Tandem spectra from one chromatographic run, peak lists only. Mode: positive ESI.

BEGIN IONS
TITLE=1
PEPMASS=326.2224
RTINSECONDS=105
70.0688 29
86.1000 15
116.0759 26
129.1268 8
155.0798 10
159.0502 10
166.0941 7
177.1602 8
185.1734 7
206.0733 9
211.1463 10
213.1249 100
226.1213 8
229.1614 15
235.1825 8
248.2535 9
284.1890 7
295.1354 9
END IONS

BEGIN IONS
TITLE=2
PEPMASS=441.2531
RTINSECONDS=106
70.0688 12
111.0947 11
116.0697 14
169.1368 90
173.0923 15
181.0977 25
185.1647 14
197.1324 100
198.1554 12
201.1293 15
213.1254 14
225.1446 14
227.1063 44
229.1195 15
230.1192 43
244.1352 14
324.6512 12
326.1911 12
END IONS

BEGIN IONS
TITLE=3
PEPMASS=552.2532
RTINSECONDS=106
70.0581 7
136.0770 19
159.0766 11
183.1491 10
187.0847 7
195.1021 7
203.1059 100
204.1044 18
211.1429 9
215.1387 10
244.1328 31
263.1133 7
304.1837 7
323.1167 8
362.2155 7
366.1512 10
412.2656 7
468.1843 9
END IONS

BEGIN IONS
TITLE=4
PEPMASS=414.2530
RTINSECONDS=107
70.0655 10
71.0700 6
86.0958 5
101.0723 6
130.0548 12
143.1266 10
147.0803 35
213.1241 26
214.1362 5
227.1075 16
244.1324 100
245.1363 14
END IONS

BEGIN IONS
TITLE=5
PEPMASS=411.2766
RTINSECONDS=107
70.0688 27
115.0872 6
116.0741 11
136.0774 7
143.1165 9
147.0780 37
154.0686 6
171.1490 10
173.0355 6
199.1504 6
203.1100 7
213.1262 100
214.1326 19
227.1077 24
229.1445 11
244.1330 72
290.1302 6
333.1714 6
END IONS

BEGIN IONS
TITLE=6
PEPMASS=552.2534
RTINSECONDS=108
70.0688 11
120.0775 9
136.0784 28
158.1357 10
159.0767 24
171.1242 10
173.1361 12
187.0837 17
201.0711 9
203.1070 100
212.1107 11
240.1353 10
243.1079 10
244.1318 15
245.1417 10
277.1302 10
310.2281 10
534.2236 12
END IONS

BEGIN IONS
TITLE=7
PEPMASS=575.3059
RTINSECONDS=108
120.0834 59
215.1119 18
217.1370 100
218.1383 18
226.1197 23
227.1034 16
231.1139 16
234.1091 17
244.1327 23
245.1331 50
246.1387 14
305.1628 14
311.0820 12
315.1654 18
331.1674 72
332.1631 24
428.2199 53
429.2188 38
END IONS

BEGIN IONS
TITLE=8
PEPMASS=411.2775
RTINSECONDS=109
70.0671 7
98.0639 6
116.0741 22
129.0978 4
147.0800 11
171.1509 7
213.1270 100
214.1355 6
227.1027 7
244.1322 33
319.1615 4
351.1996 4
END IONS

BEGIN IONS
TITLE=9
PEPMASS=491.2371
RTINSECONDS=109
120.0889 4
147.0787 6
171.0799 21
174.1357 4
182.0463 68
217.1326 15
229.1590 100
230.1625 11
244.1322 14
245.1291 10
246.0472 13
263.0794 9
341.1894 16
342.1830 6
411.2050 4
END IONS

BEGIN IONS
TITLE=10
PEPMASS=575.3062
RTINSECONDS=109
70.0688 17
120.0845 26
198.1262 11
216.1028 15
217.1379 100
226.1254 24
230.1171 19
234.1084 14
244.1338 39
245.1303 53
314.1525 13
323.1654 11
325.1683 11
331.1627 54
410.1844 11
428.2159 76
429.2204 25
470.2451 10
END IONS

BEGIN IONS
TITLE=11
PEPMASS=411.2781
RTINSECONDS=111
70.0689 9
72.0853 6
116.0734 11
171.1529 15
213.1273 100
214.1325 12
END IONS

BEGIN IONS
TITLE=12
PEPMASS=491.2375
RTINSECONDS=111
129.1051 6
147.0841 10
157.0628 6
164.0381 11
171.0809 34
172.0810 8
176.0420 9
182.0475 72
215.1425 13
217.1395 11
229.1565 100
230.1563 11
243.1378 13
244.1297 29
246.0544 8
263.0706 14
318.1375 6
341.1847 18
END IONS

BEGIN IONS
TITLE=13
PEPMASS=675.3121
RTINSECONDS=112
157.1027 13
185.0952 32
199.0774 5
213.1239 5
215.1443 5
235.0984 30
244.1316 36
245.0829 17
246.0889 6
296.1219 7
302.1373 6
314.1347 7
316.1411 5
332.1472 100
333.1462 17
417.1949 6
431.2326 6
658.3165 5
END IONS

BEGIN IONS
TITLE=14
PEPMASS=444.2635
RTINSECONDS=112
70.0688 8
72.0839 5
130.0502 14
147.0792 32
173.1326 32
175.1129 7
185.1647 18
187.0257 5
199.1055 8
201.1164 7
215.1451 10
227.1100 13
231.1043 14
244.1347 100
245.1279 13
253.0980 6
314.1478 5
325.1339 8
END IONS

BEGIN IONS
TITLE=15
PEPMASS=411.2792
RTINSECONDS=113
70.0676 4
116.0741 12
171.1535 12
213.1268 100
214.1282 10
END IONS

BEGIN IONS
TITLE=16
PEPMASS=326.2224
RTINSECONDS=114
69.0694 8
70.0704 25
71.0701 16
86.0983 19
98.0640 12
116.0731 56
140.0019 10
183.1518 16
185.1676 22
211.1465 11
213.1273 100
214.1289 10
216.0936 10
228.1871 10
229.1561 39
266.1311 9
272.1401 14
323.1716 9
END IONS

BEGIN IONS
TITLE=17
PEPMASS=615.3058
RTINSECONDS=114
129.1061 19
181.1024 9
209.0936 8
213.1031 4
215.1483 4
222.1271 6
223.1195 5
240.1385 21
247.1154 100
248.1170 19
249.1055 6
323.1783 5
333.1547 5
351.1710 9
358.1359 8
369.1785 15
370.1845 4
466.2381 6
END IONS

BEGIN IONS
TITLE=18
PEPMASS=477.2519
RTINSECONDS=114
130.0485 6
150.0560 23
151.0664 29
157.1019 27
168.0700 8
169.0756 9
197.1317 6
201.1223 7
214.0589 9
217.1214 19
220.1418 7
228.1294 6
229.1574 100
243.1379 6
249.0877 17
282.1512 7
310.0938 7
369.2173 6
END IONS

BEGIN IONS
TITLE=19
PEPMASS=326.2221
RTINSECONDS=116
70.0681 21
84.0832 4
86.0996 12
116.0726 12
164.1436 4
183.1515 23
185.1681 14
195.1139 4
209.1317 5
211.1512 6
213.1261 100
214.1287 8
229.1580 8
END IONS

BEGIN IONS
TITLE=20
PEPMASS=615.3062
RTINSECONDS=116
129.1078 11
150.0613 5
209.0960 5
213.1080 6
222.1285 12
229.1569 6
230.1475 6
240.1328 13
247.1140 100
248.1227 16
249.1216 9
286.1440 6
323.1733 7
341.1750 7
351.1635 14
369.1764 19
370.1841 7
386.1808 6
END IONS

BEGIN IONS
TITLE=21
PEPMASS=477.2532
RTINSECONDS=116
150.0577 19
151.0636 30
157.1006 17
168.0705 12
181.1057 7
183.1535 6
185.0910 7
214.0536 50
215.0610 7
217.1278 6
221.1223 8
229.1572 100
230.1513 9
237.1253 8
249.0963 38
338.1699 7
379.1468 6
428.6691 7
END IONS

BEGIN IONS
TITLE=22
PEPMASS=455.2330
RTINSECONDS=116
70.0687 17
84.0488 16
102.0745 7
130.0483 5
167.0871 9
185.1676 7
187.1040 7
195.0783 7
213.0865 6
215.1414 100
216.1472 12
230.1096 9
241.0895 7
245.1167 18
247.1318 6
274.1245 9
297.1317 6
327.6558 7
END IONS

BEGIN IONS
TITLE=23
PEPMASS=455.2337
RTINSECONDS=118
70.0655 6
84.0480 4
86.0999 5
167.0840 4
169.1297 6
211.1474 6
213.0920 11
215.1413 100
216.1451 20
223.0710 5
241.0822 5
245.1144 9
END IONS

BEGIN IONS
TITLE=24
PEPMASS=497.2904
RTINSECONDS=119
110.0823 7
111.0609 7
127.0870 38
155.0849 14
175.1041 7
181.1013 8
185.0541 7
211.1498 9
213.0938 17
229.1574 11
230.1183 100
231.1213 11
239.1579 7
240.1743 7
266.1237 11
332.1825 8
363.1859 11
364.1220 7
END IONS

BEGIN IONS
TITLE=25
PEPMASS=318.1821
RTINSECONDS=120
70.0689 16
86.1002 19
102.0940 11
120.0768 10
123.1212 17
125.0770 11
147.1197 24
153.1027 13
173.1303 18
181.1057 18
209.1321 8
217.1355 15
227.1219 48
244.1706 54
255.1200 19
283.1373 8
300.1754 100
301.1817 14
END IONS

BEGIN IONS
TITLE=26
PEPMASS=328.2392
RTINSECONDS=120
70.0666 16
72.0840 25
86.0991 96
87.0967 10
111.0748 11
116.0759 100
151.1285 9
160.0811 8
183.1541 49
184.1629 23
185.1692 67
202.0488 9
213.1266 72
217.1164 9
229.1579 57
230.1656 24
231.1530 9
253.1186 13
END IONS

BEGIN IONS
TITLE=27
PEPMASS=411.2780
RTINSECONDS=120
70.0667 8
72.0785 4
116.0747 15
153.1018 6
154.9927 5
159.0745 5
171.1543 22
175.1134 4
183.1408 4
195.0787 4
199.1474 7
200.1415 7
204.1018 5
213.1287 100
214.1348 10
229.1550 5
235.1144 4
342.1916 6
END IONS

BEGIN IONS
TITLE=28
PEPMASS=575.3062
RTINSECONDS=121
86.1002 17
120.0819 22
211.1651 20
215.1443 45
216.1288 18
217.1348 100
226.1254 38
229.1582 47
230.1187 96
231.1173 60
234.1087 25
244.1349 20
245.1290 54
312.1975 31
314.1436 19
331.1662 52
428.2162 90
429.2206 28
END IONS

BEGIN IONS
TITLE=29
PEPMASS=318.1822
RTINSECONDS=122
70.0675 11
84.0459 8
84.0834 17
102.0918 7
120.0838 14
121.0856 12
125.0751 19
131.0576 9
147.1174 11
153.1020 11
158.0632 9
181.1006 22
217.1344 12
227.1203 25
244.1684 22
255.1183 24
300.1735 100
301.1731 9
END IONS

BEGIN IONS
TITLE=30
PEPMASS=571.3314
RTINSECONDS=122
213.0909 9
215.1412 35
230.1179 100
231.1189 7
243.1376 25
329.1927 5
END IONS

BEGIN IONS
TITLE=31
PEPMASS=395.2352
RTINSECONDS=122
70.0689 32
110.0760 38
111.0772 12
155.0936 47
187.1567 12
217.1216 53
227.1050 26
235.1145 12
238.1346 10
243.1481 16
244.1654 12
249.1042 25
266.1291 100
296.1696 11
314.1768 13
328.1490 14
339.2031 12
345.1682 11
END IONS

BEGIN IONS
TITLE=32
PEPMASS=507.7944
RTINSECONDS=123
70.0673 16
155.0978 19
181.1012 16
208.1164 16
213.1248 16
217.1233 100
235.1160 19
237.1219 16
246.1309 16
266.1282 37
314.1750 53
328.1857 18
345.1758 31
346.1582 30
363.1801 26
364.1821 17
474.2142 42
476.2697 18
END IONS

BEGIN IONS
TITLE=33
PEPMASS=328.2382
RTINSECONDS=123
70.0695 28
86.0999 22
116.0747 35
165.1370 7
169.1338 8
180.1152 6
181.0987 8
183.1499 100
185.1737 14
198.1176 7
199.1148 7
207.0999 6
208.1122 13
213.1255 18
228.1142 6
229.1610 37
244.1331 8
276.1786 16
END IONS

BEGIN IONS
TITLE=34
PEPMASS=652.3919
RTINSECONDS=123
181.1053 7
208.1114 18
209.0992 10
211.1454 7
217.1220 23
226.1230 7
276.1794 12
277.1678 6
296.1610 5
314.1750 100
315.1771 14
321.1947 6
322.1864 12
339.2075 25
340.2117 6
427.2527 5
634.3615 19
635.3572 5
END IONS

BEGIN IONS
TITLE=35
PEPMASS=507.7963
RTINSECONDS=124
70.0693 19
110.0745 36
155.0954 16
191.0858 25
208.1084 18
213.1267 15
217.1216 100
237.1175 15
246.1260 22
266.1263 39
314.1732 90
315.1791 19
345.1658 27
346.1604 33
363.1801 41
473.2295 19
474.2104 34
491.2372 16
END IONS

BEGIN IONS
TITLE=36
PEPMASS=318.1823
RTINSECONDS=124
84.0832 26
102.0938 20
120.0841 21
125.0753 35
130.0677 19
135.0977 11
147.1136 14
173.1315 17
178.1373 10
181.1038 16
217.1383 12
227.1230 48
228.1265 12
244.1699 24
245.1662 12
255.1110 11
300.1723 100
301.1804 11
END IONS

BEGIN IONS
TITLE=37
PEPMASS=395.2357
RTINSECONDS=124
70.0686 38
110.0738 100
111.0773 13
133.0900 12
155.0952 67
162.0954 14
195.1126 12
209.0986 14
217.1204 48
221.1026 14
235.1199 13
239.1387 13
249.1030 35
266.1291 63
300.1549 15
314.1799 20
345.1736 15
363.1803 12
END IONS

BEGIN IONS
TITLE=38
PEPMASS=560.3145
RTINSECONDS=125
86.0993 4
203.1070 34
204.1094 6
217.1227 100
218.1237 10
231.1008 47
232.1072 6
END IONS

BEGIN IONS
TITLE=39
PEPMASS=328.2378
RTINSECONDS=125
70.0691 23
84.0483 5
86.1001 10
116.0748 14
183.1523 17
185.1686 5
211.1464 5
213.1320 4
215.1401 11
229.1599 100
230.1605 8
END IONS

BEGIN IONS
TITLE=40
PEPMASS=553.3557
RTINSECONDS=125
147.0767 8
183.1496 8
184.1115 11
201.1289 7
211.1493 26
212.1092 24
213.1074 4
227.1038 6
229.1545 7
230.1111 4
244.1329 100
245.1339 11
310.1482 7
310.2116 8
327.1725 13
END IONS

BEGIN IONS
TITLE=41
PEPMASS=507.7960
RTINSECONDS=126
110.0756 20
155.0952 18
191.0825 19
208.1106 18
209.0926 16
213.1248 50
217.1215 96
235.1184 15
246.1245 13
266.1271 38
314.1724 100
327.1577 13
328.1831 20
345.1743 30
346.1539 26
363.1788 36
473.2195 20
474.2126 31
END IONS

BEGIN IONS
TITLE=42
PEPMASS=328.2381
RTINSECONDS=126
70.0670 15
74.0648 4
86.0983 8
116.0741 6
136.0775 4
169.1395 10
183.1523 15
213.1277 9
215.1436 15
229.1568 100
230.1642 12
250.0950 4
276.1654 4
END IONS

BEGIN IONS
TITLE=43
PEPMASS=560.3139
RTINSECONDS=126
70.0683 5
141.1036 6
168.0685 6
173.1239 5
203.1049 23
217.1237 100
218.1129 4
231.0995 37
232.0977 11
241.0814 6
244.1337 5
245.1172 22
316.1613 5
330.2052 6
350.2051 8
360.1943 8
361.1932 5
443.8742 5
END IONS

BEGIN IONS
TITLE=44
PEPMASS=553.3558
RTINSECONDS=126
147.0797 10
183.1492 8
197.1280 5
211.1464 33
212.1189 4
244.1325 100
245.1329 11
310.2166 6
END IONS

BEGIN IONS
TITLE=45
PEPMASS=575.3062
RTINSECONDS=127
86.1000 14
126.0595 18
197.1226 16
217.1326 68
218.1344 30
226.1159 31
234.1138 20
244.1326 19
245.1320 100
246.1344 13
251.1546 26
314.1408 26
331.1655 58
332.1620 18
341.1778 14
428.2159 81
429.2162 21
575.3035 19
END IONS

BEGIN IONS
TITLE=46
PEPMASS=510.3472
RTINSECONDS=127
110.0740 4
116.0728 8
171.1523 17
191.0831 5
197.1297 5
199.1462 16
213.1273 100
217.1223 22
218.1238 5
237.1229 6
266.1301 14
314.1759 12
328.1805 5
345.1717 5
346.1574 5
363.1800 8
473.2297 6
474.2178 6
END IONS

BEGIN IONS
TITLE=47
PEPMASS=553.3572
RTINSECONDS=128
147.0802 14
183.1519 15
211.1469 25
244.1343 100
245.1351 11
310.2167 5
END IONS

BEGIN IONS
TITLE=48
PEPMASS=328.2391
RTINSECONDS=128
70.0687 33
86.0999 33
98.0641 7
123.1001 8
129.1034 8
169.1401 24
173.0992 8
185.1702 21
200.1145 7
202.1849 7
214.1372 8
215.1447 48
216.1485 24
229.1568 100
230.1688 27
234.1284 8
246.0893 7
255.1003 7
END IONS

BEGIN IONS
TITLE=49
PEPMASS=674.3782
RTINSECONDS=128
147.0803 9
171.1153 4
227.1079 5
233.1332 11
244.1326 100
245.1363 12
261.1278 6
268.1713 6
504.2482 6
END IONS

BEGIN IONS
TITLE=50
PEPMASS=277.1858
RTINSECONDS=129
86.0989 20
107.0542 8
115.0943 9
130.0559 12
147.0780 16
148.0878 7
151.1319 8
165.1370 9
169.1348 47
181.1450 7
183.1508 100
184.1516 11
194.1308 8
197.1409 8
209.1507 7
211.1505 33
244.1355 8
264.2148 11
END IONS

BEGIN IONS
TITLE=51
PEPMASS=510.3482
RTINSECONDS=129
70.0674 7
116.0741 10
155.0964 6
171.1503 12
183.1505 7
199.1457 23
213.1265 100
214.1307 14
217.1222 29
237.1215 8
248.1235 8
266.1320 24
283.1482 6
312.2001 8
314.1734 13
345.1682 10
346.1537 12
383.1843 6
END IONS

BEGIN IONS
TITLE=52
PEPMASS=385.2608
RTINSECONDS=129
70.0678 34
86.1023 9
127.0901 47
128.0914 10
143.1191 9
144.9859 7
155.0843 76
156.0899 9
157.0950 7
183.1513 8
211.1497 12
215.1430 100
216.1395 26
259.1350 7
265.1444 7
272.1675 39
301.1678 7
315.1598 7
END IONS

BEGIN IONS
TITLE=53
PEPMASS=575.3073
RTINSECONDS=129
198.1276 13
211.1503 12
213.1259 17
216.1033 14
217.1355 41
226.1223 27
234.1107 15
241.1543 14
244.1342 17
245.1340 39
298.1804 10
305.1635 11
314.1620 13
315.1487 11
331.1672 31
332.1681 12
355.1777 10
428.2162 100
END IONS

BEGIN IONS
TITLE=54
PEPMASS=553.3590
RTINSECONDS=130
147.0796 12
183.1519 10
211.1490 20
244.1344 100
245.1352 8
END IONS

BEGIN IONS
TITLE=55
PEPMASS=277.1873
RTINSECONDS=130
70.0690 57
72.0841 13
86.0989 45
98.0618 12
100.0754 14
115.0922 14
126.0560 9
130.0548 33
137.0779 10
147.0816 19
151.1265 9
169.1370 61
183.1525 100
211.1486 70
212.1503 19
227.1052 19
244.1311 16
264.2137 14
END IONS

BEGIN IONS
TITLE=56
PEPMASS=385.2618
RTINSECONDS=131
70.0689 16
86.1011 7
127.0917 19
155.0852 26
169.1336 9
215.1432 100
216.1462 5
272.1646 23
END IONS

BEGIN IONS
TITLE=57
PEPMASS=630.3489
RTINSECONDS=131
129.1060 14
147.0805 15
227.1026 7
240.1448 4
243.1366 4
244.1342 100
245.1386 16
304.1738 6
369.1937 5
370.2002 4
387.2033 6
388.2150 6
391.2010 15
415.2198 5
419.1924 4
END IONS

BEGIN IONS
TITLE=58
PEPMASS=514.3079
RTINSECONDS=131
70.0680 30
86.1003 13
155.0856 44
159.0825 21
169.1391 18
183.1497 11
187.0730 18
197.1335 19
243.1369 25
244.1372 14
254.1524 15
256.1353 12
284.1288 70
302.1382 16
369.2127 15
383.2005 11
415.2226 100
416.2314 19
END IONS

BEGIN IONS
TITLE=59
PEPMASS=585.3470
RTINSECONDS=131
197.1318 22
198.1296 19
199.1091 29
214.1579 13
225.1283 21
226.1244 46
227.1094 58
228.1038 18
229.1261 26
312.1939 14
339.2064 15
344.1848 100
345.1857 18
355.1697 16
371.1952 13
468.2402 19
472.2466 24
486.2636 16
END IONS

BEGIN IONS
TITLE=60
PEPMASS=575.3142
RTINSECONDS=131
120.0860 22
211.1482 11
213.1271 13
215.1364 9
216.1010 21
217.1343 70
218.1392 13
226.1251 37
245.1353 36
246.1336 9
314.1402 15
323.1767 11
331.1661 51
359.2020 12
428.2178 100
429.2304 15
530.2943 9
575.3220 33
END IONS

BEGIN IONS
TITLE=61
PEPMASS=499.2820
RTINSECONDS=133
110.0734 25
155.0958 19
181.1007 21
183.1579 15
191.0839 39
217.1189 74
218.1224 25
229.1537 15
266.1325 21
302.1607 20
314.1783 56
315.1785 16
318.1669 16
346.1571 41
363.1808 54
446.2176 30
474.2087 100
475.2227 20
END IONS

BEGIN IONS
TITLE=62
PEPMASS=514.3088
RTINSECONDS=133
70.0703 18
115.0915 11
155.0879 47
169.1368 22
187.0716 23
197.1296 22
211.1427 10
213.1285 15
229.1559 16
243.1348 33
254.1581 12
256.1393 19
284.1261 100
300.1615 11
302.1356 12
351.2118 14
415.2237 43
416.2261 12
END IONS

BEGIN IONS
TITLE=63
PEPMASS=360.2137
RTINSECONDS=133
70.0688 30
86.1001 8
110.0759 8
120.0871 21
143.1189 9
151.0892 8
155.0799 10
156.1215 9
162.0711 9
183.1492 20
201.1397 9
217.1353 33
229.1554 100
230.1601 19
247.1186 20
254.1640 9
263.1463 14
293.0912 8
END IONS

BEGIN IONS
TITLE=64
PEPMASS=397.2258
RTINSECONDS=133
70.0680 29
72.0839 10
110.0737 9
116.0742 6
120.0775 8
132.0969 6
155.1037 11
164.9976 7
181.1018 8
183.1492 12
209.9901 7
217.1256 8
229.1585 100
230.1603 12
266.1315 13
268.1210 7
298.8597 8
346.1648 6
END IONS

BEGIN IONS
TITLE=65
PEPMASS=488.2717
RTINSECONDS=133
70.0677 27
116.0742 9
120.0871 9
147.0809 52
189.1413 10
213.1054 10
214.1348 9
216.1404 8
217.1363 54
218.1350 23
229.1526 15
233.1281 11
244.1335 100
245.1244 65
246.1294 13
272.1744 10
325.1570 11
341.1885 61
END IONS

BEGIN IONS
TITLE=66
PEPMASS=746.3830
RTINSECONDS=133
70.0688 8
129.1084 9
147.1183 9
167.0862 13
183.1579 7
195.0727 8
196.0849 7
217.1362 57
218.1396 10
226.1576 20
244.1692 100
245.1681 8
259.0763 20
411.1923 8
475.2051 23
488.2888 20
682.3569 39
683.3630 9
END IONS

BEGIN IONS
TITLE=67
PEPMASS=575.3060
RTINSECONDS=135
70.0695 19
120.0835 43
175.0925 15
199.0731 12
213.1222 11
216.0991 38
217.1365 85
226.1216 57
230.1188 10
234.1120 17
245.1317 95
246.1334 14
314.1389 32
323.1755 15
331.1653 64
332.1600 10
428.2151 100
429.2198 30
END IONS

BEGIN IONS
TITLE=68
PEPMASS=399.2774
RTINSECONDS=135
115.0941 10
143.1224 16
145.0546 8
153.0779 10
156.1293 8
169.1169 10
174.1104 9
183.1438 9
193.1282 10
211.1555 9
212.1199 11
213.0938 9
215.1386 13
229.1562 100
230.1597 21
247.1498 8
255.0895 8
374.1284 9
END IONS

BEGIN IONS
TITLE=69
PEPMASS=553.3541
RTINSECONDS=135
70.0687 13
136.0721 6
147.0780 24
183.1489 22
211.1520 19
212.1075 16
213.1219 7
227.1096 6
229.1569 34
230.1156 35
231.1191 6
244.1336 100
245.1171 57
283.1489 8
325.2034 7
326.1843 7
343.1902 7
440.2494 15
END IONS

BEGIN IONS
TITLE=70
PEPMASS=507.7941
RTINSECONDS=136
136.0896 16
155.1010 16
181.0931 26
191.0773 22
213.1285 23
215.1410 26
217.1207 100
218.1194 17
235.1263 23
266.1337 18
302.1635 16
314.1706 53
315.1653 16
328.6915 21
345.1610 17
346.1625 24
363.1804 53
474.2202 18
END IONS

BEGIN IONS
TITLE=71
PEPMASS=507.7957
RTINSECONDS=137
110.0726 16
155.0956 15
181.1017 10
182.0963 10
208.1159 12
213.1258 17
214.1268 10
217.1185 100
218.1196 11
227.1083 12
246.1187 26
263.1408 10
266.1275 21
314.1736 36
345.1721 25
346.1534 29
363.1782 31
474.2133 25
END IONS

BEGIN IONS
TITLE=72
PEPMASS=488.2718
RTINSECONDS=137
70.0688 29
120.0828 25
126.0571 9
130.0556 8
147.0827 26
211.1464 10
214.1356 9
215.1387 8
217.1368 73
218.1376 10
233.1308 8
244.1329 100
245.1287 64
261.1282 13
324.1718 11
341.1859 94
342.1842 13
343.2096 8
END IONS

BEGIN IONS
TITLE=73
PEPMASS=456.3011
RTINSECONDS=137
70.0688 7
101.0732 13
115.0958 10
132.1049 11
169.1356 19
197.1315 46
198.1262 50
199.1367 9
226.1244 100
242.1536 58
243.1391 54
244.1321 9
260.1632 43
307.1674 14
340.1923 45
341.1904 10
357.2174 87
358.2180 24
END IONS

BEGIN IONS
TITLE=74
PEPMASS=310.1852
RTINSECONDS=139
70.0683 58
84.0851 43
104.0548 19
120.0849 44
129.1075 13
130.0961 13
147.1172 44
165.1041 11
181.1019 17
191.1191 14
209.1296 13
217.1390 60
226.1584 26
244.1698 100
245.1697 16
246.1838 12
300.1748 36
301.1675 18
END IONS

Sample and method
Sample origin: Pseudomonas aeruginosa
Acquired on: microTOF LC
Run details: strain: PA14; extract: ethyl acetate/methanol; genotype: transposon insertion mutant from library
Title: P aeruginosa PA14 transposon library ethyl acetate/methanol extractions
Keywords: proteomics
Repository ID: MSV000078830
